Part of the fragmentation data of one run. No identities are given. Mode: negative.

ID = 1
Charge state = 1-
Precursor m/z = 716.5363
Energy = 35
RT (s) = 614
Peak m/z	norm. int.
116.479	13
173.401	67
173.410	100
184.342	13
198.467	13
210.835	12
344.856	16
453.772	13
$$$$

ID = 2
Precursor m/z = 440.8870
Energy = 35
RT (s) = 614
Peak m/z	norm. int.
146.960	39
156.873	5
166.089	5
174.955	100
178.096	5
206.958	5
276.917	7
299.123	5
304.912	86
356.868	6
357.414	6
434.520	5
$$$$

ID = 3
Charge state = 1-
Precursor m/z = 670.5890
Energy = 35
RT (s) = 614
Peak m/z	norm. int.
89.026	9
332.982	9
662.195	8
670.589	100
$$$$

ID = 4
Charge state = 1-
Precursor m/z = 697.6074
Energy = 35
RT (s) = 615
Peak m/z	norm. int.
160.930	93
204.953	94
257.889	93
273.966	88
315.043	100
552.268	84
631.363	94
$$$$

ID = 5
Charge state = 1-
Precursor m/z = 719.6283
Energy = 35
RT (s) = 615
Peak m/z	norm. int.
84.009	35
131.042	21
140.882	19
319.660	19
514.255	20
595.043	21
627.523	59
634.618	39
655.552	26
673.565	100
$$$$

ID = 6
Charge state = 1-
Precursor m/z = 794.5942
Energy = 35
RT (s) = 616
Peak m/z	norm. int.
91.865	8
100.933	94
115.920	46
123.002	11
123.007	10
158.975	100
189.961	14
294.893	16
315.065	15
316.858	15
428.272	19
526.421	19
677.608	16
747.853	17
$$$$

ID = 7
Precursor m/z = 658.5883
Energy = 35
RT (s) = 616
Peak m/z	norm. int.
375.237	19
462.285	10
480.295	97
612.392	100
$$$$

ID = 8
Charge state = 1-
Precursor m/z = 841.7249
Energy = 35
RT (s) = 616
Peak m/z	norm. int.
277.216	16
279.231	11
281.247	100
295.226	6
299.258	10
375.963	6
527.798	6
559.470	36
619.891	6
705.496	22
777.549	24
795.560	73
808.148	5
841.725	45
$$$$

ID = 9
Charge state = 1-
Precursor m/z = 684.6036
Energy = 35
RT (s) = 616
Peak m/z	norm. int.
89.992	9
92.015	10
92.127	11
94.922	9
104.891	10
111.984	9
112.985	28
197.000	11
207.063	10
505.319	33
506.320	100
599.738	11
638.417	51
$$$$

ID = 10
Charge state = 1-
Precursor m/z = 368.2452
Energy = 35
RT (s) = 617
Peak m/z	norm. int.
104.917	31
146.016	33
199.045	33
224.076	84
259.137	32
296.097	58
308.303	31
324.092	100
$$$$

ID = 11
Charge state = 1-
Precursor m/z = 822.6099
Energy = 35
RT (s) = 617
Peak m/z	norm. int.
126.015	68
126.139	62
127.125	64
133.095	58
208.255	76
410.754	94
600.479	91
662.245	100
$$$$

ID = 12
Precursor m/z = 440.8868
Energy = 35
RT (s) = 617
Peak m/z	norm. int.
69.917	4
72.060	5
104.916	5
104.921	6
134.086	5
146.960	31
174.955	100
184.178	5
268.759	5
304.913	78
337.920	4
382.265	5
$$$$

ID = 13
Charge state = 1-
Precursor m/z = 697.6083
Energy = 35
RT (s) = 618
Peak m/z	norm. int.
288.133	85
313.009	87
356.021	100
415.279	80
453.958	90
546.931	89
$$$$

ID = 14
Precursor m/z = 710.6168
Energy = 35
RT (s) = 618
Peak m/z	norm. int.
104.861	99
107.902	75
115.130	96
147.861	91
242.911	96
314.100	96
369.259	84
423.445	88
430.875	97
710.618	100
$$$$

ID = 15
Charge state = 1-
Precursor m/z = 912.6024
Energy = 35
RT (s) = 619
Peak m/z	norm. int.
520.747	4
704.313	4
759.526	8
776.547	17
810.470	5
866.597	100
$$$$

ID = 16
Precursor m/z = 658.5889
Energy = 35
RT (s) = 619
Peak m/z	norm. int.
375.237	13
462.284	9
480.295	100
612.391	59
$$$$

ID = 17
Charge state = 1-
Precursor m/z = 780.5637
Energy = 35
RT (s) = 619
Peak m/z	norm. int.
86.889	39
104.847	44
105.869	44
109.850	51
139.815	81
170.103	74
174.955	100
490.454	85
671.029	83
744.949	94
$$$$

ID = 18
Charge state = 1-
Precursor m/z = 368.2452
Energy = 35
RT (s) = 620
Peak m/z	norm. int.
142.150	43
146.107	48
168.129	43
191.017	52
199.044	42
224.076	64
296.097	100
324.091	91
$$$$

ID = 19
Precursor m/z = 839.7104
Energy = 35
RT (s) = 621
Peak m/z	norm. int.
121.833	13
134.068	16
134.835	14
139.040	15
144.822	17
212.869	20
281.247	100
293.210	36
413.363	22
620.361	22
702.552	20
703.560	26
$$$$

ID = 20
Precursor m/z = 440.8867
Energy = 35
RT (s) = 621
Peak m/z	norm. int.
93.121	5
141.967	6
146.960	38
174.955	100
220.968	5
293.102	5
299.884	5
304.913	94
316.248	5
379.289	5
$$$$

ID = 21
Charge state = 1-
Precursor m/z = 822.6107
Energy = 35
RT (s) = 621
Peak m/z	norm. int.
114.032	53
150.116	59
170.222	69
195.026	66
214.247	83
236.872	82
243.014	76
458.269	78
526.455	100
736.564	93
816.813	89
$$$$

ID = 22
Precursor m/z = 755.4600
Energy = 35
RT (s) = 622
Peak m/z	norm. int.
97.895	5
104.916	6
110.915	6
113.941	6
114.031	7
172.068	8
484.453	10
505.315	10
548.388	9
576.554	10
577.358	83
588.211	11
619.404	33
709.455	100
$$$$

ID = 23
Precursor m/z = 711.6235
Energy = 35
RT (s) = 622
Peak m/z	norm. int.
107.844	80
121.154	100
186.207	92
219.096	83
270.737	90
297.333	87
360.409	88
380.230	88
395.048	80
519.269	93
524.996	81
566.193	89
605.831	85
$$$$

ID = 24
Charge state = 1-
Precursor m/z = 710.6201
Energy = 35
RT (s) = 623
Peak m/z	norm. int.
87.384	14
104.937	14
109.408	10
138.291	12
147.293	10
151.749	11
161.265	13
173.401	67
173.410	100
180.607	12
293.762	12
606.241	12
$$$$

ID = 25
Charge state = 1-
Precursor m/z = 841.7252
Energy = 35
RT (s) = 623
Peak m/z	norm. int.
189.129	7
224.974	7
242.007	9
272.983	9
277.215	15
279.231	9
281.247	94
286.918	8
341.157	8
692.597	11
705.494	30
777.544	32
795.560	100
841.726	32
$$$$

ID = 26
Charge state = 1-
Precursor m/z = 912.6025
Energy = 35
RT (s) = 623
Peak m/z	norm. int.
326.247	5
399.697	5
482.029	5
498.796	5
646.752	6
733.318	5
745.507	7
759.523	9
776.550	24
866.597	100
$$$$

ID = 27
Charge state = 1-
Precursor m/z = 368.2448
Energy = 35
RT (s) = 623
Peak m/z	norm. int.
140.100	32
178.095	35
179.032	38
199.045	40
224.076	56
240.777	36
268.704	41
295.124	34
296.097	73
309.905	37
324.091	100
326.808	31
328.278	39
$$$$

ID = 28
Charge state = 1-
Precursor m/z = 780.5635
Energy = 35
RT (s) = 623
Peak m/z	norm. int.
85.030	38
93.042	47
94.006	48
97.984	49
101.132	60
104.977	63
114.012	59
123.856	65
128.052	68
369.166	94
374.025	96
439.784	94
607.115	100
713.146	97
$$$$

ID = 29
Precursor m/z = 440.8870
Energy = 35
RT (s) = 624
Peak m/z	norm. int.
146.960	25
174.955	96
176.795	4
178.038	5
197.778	4
242.835	4
263.151	4
280.726	4
304.913	100
307.173	4
371.433	4
$$$$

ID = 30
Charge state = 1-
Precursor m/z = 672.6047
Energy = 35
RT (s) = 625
Peak m/z	norm. int.
79.096	63
113.119	69
132.133	71
182.025	68
191.775	64
252.059	78
366.826	70
369.763	73
386.013	69
549.257	81
615.531	72
635.199	80
658.310	100
$$$$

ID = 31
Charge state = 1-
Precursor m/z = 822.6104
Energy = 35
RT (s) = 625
Peak m/z	norm. int.
89.872	37
91.990	47
104.925	44
113.137	61
123.026	63
178.026	77
187.916	79
217.009	70
445.522	100
449.086	80
456.536	88
479.200	90
$$$$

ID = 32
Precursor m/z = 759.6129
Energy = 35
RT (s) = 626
Peak m/z	norm. int.
99.105	18
104.890	27
112.985	77
113.979	24
121.010	19
166.893	26
212.214	33
328.378	33
332.278	26
431.424	26
476.347	31
547.352	33
621.565	33
627.518	100
$$$$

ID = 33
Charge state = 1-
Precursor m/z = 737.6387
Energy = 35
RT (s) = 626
Peak m/z	norm. int.
116.096	50
118.099	63
123.045	73
128.015	66
141.171	93
160.837	75
308.122	96
321.379	87
351.860	97
511.116	100
650.881	99
$$$$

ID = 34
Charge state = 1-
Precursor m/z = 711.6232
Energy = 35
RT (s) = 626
Peak m/z	norm. int.
106.004	78
126.833	83
159.035	85
209.834	87
275.713	75
433.691	93
543.895	87
558.115	96
631.629	100
698.654	97
$$$$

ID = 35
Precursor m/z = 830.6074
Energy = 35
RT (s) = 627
Peak m/z	norm. int.
104.907	12
112.985	100
139.176	16
140.167	15
180.972	21
206.169	21
245.969	20
319.768	20
508.703	21
793.691	21
$$$$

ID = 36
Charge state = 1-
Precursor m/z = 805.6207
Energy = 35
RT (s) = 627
Peak m/z	norm. int.
100.933	78
115.920	68
130.983	7
158.975	97
172.046	6
392.080	7
467.769	6
507.699	7
628.520	39
629.521	42
630.522	100
643.488	6
720.285	7
762.617	67
$$$$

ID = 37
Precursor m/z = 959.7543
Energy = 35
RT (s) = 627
Peak m/z	norm. int.
103.947	56
104.862	58
135.151	68
235.192	88
305.795	79
321.859	97
398.302	93
709.349	100
851.909	95
$$$$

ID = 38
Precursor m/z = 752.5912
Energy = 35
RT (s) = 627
Peak m/z	norm. int.
102.956	100
112.911	17
131.854	15
165.013	22
173.988	22
372.248	24
394.673	27
414.812	22
447.804	25
573.142	20
618.460	23
621.167	22
706.496	30
706.660	26
$$$$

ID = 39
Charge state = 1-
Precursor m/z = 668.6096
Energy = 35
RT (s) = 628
Peak m/z	norm. int.
91.081	13
145.575	14
147.287	17
147.297	23
147.306	44
147.316	66
147.325	32
147.335	30
147.343	14
173.285	14
173.404	100
178.595	15
235.675	17
636.412	13
$$$$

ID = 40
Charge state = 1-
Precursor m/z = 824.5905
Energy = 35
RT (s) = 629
Peak m/z	norm. int.
118.966	5
133.910	6
146.960	40
165.908	5
172.946	5
174.955	100
197.830	6
327.270	7
333.102	6
378.062	6
511.909	7
632.144	7
732.477	6
778.536	42
$$$$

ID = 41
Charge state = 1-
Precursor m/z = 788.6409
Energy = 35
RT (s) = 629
Peak m/z	norm. int.
96.959	12
112.985	5
139.006	100
192.022	4
232.862	4
237.174	5
239.056	4
273.937	4
402.228	5
454.053	4
631.527	5
$$$$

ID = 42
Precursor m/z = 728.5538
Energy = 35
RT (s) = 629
Peak m/z	norm. int.
95.895	90
249.235	85
282.049	92
283.237	94
371.699	100
443.397	96
525.852	95
$$$$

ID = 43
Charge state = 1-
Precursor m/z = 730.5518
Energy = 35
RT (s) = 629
Peak m/z	norm. int.
104.871	8
120.051	7
128.057	8
375.239	12
447.279	10
462.288	96
552.339	86
594.385	76
684.436	100
$$$$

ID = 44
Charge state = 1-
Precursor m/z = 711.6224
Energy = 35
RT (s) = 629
Peak m/z	norm. int.
86.882	100
139.975	78
242.745	90
296.218	72
502.779	87
665.585	93
$$$$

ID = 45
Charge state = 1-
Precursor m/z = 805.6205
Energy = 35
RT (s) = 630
Peak m/z	norm. int.
100.933	79
115.920	59
130.983	10
158.975	100
400.046	5
524.628	5
627.516	5
628.521	29
629.520	43
630.522	74
762.422	9
762.617	83
$$$$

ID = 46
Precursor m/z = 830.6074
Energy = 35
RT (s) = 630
Peak m/z	norm. int.
101.113	6
112.985	100
121.047	8
124.878	8
155.035	8
179.827	10
180.972	13
236.200	9
$$$$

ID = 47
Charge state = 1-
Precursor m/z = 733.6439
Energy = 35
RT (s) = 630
Peak m/z	norm. int.
84.008	27
148.864	7
168.894	10
252.964	10
392.388	19
464.460	12
474.219	11
513.888	9
543.657	10
597.384	14
627.518	85
648.626	42
687.429	12
687.576	100
$$$$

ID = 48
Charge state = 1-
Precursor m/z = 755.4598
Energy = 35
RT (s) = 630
Peak m/z	norm. int.
91.896	6
139.173	9
186.159	9
225.142	9
240.053	10
445.263	12
577.357	94
601.694	15
619.405	44
709.455	100
$$$$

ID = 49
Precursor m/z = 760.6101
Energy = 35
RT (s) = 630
Peak m/z	norm. int.
110.975	100
112.985	4
154.861	5
293.300	7
410.944	6
418.372	7
424.284	7
442.216	8
628.518	10
$$$$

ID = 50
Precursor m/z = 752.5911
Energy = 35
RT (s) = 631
Peak m/z	norm. int.
102.956	100
112.985	21
116.930	20
170.093	24
172.034	26
173.810	26
185.182	25
233.736	26
250.068	28
267.149	30
297.917	33
603.380	30
608.038	32
706.494	56
$$$$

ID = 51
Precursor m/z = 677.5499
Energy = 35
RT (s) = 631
Peak m/z	norm. int.
267.268	2
365.246	4
368.443	1
389.246	4
405.816	1
429.986	1
571.913	1
601.295	1
618.946	1
677.549	100
$$$$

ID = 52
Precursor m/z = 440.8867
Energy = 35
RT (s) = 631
Peak m/z	norm. int.
66.053	4
91.998	5
146.960	34
171.023	4
174.955	100
189.896	4
256.092	5
258.033	4
304.912	86
327.312	5
390.368	5
$$$$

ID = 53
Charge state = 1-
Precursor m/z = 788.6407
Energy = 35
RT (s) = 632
Peak m/z	norm. int.
91.873	7
96.959	23
113.895	8
139.006	100
139.094	9
143.952	10
148.079	10
174.955	10
198.954	11
361.259	12
403.325	11
505.170	13
581.127	12
598.152	12
$$$$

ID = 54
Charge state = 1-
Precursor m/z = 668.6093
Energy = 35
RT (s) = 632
Peak m/z	norm. int.
101.864	84
143.119	97
144.999	73
251.270	100
275.004	79
335.343	73
412.950	94
$$$$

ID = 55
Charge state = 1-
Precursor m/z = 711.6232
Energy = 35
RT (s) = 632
Peak m/z	norm. int.
125.850	77
164.112	100
230.938	79
453.224	77
597.152	91
$$$$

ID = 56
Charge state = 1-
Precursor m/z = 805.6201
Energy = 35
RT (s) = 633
Peak m/z	norm. int.
100.933	24
115.920	20
158.975	35
253.809	5
295.825	6
337.093	5
419.847	7
583.773	7
627.520	11
628.522	34
629.521	42
630.522	100
762.423	10
762.618	90
$$$$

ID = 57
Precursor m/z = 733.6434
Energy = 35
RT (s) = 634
Peak m/z	norm. int.
84.009	8
104.955	7
107.908	6
110.116	6
159.882	8
178.882	10
186.097	9
198.225	10
307.697	11
337.306	10
627.518	100
687.432	16
687.576	74
$$$$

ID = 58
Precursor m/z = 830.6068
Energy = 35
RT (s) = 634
Peak m/z	norm. int.
110.975	61
112.985	100
168.840	66
269.201	79
285.703	84
343.315	82
445.233	88
454.682	78
545.396	83
665.971	85
674.309	80
$$$$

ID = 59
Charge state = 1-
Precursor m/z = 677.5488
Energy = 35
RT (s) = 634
Peak m/z	norm. int.
148.882	1
178.213	1
247.821	1
262.913	1
267.268	1
346.076	1
365.247	6
389.247	4
464.023	1
528.301	1
591.287	1
620.270	1
677.549	100
$$$$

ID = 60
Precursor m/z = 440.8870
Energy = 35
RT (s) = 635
Peak m/z	norm. int.
72.020	4
85.022	5
104.851	5
146.960	36
174.955	100
240.134	5
302.101	5
304.912	76
370.665	5
$$$$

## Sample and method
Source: Homo sapiens
MS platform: Obitrap ID-X Tribrid
Material: tibial bone
Clinical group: deceased body donor
Decomposition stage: Skeletonised
Time: 872 days post-mortem
Method: HILIC, negative ESI, metabolomics
Title: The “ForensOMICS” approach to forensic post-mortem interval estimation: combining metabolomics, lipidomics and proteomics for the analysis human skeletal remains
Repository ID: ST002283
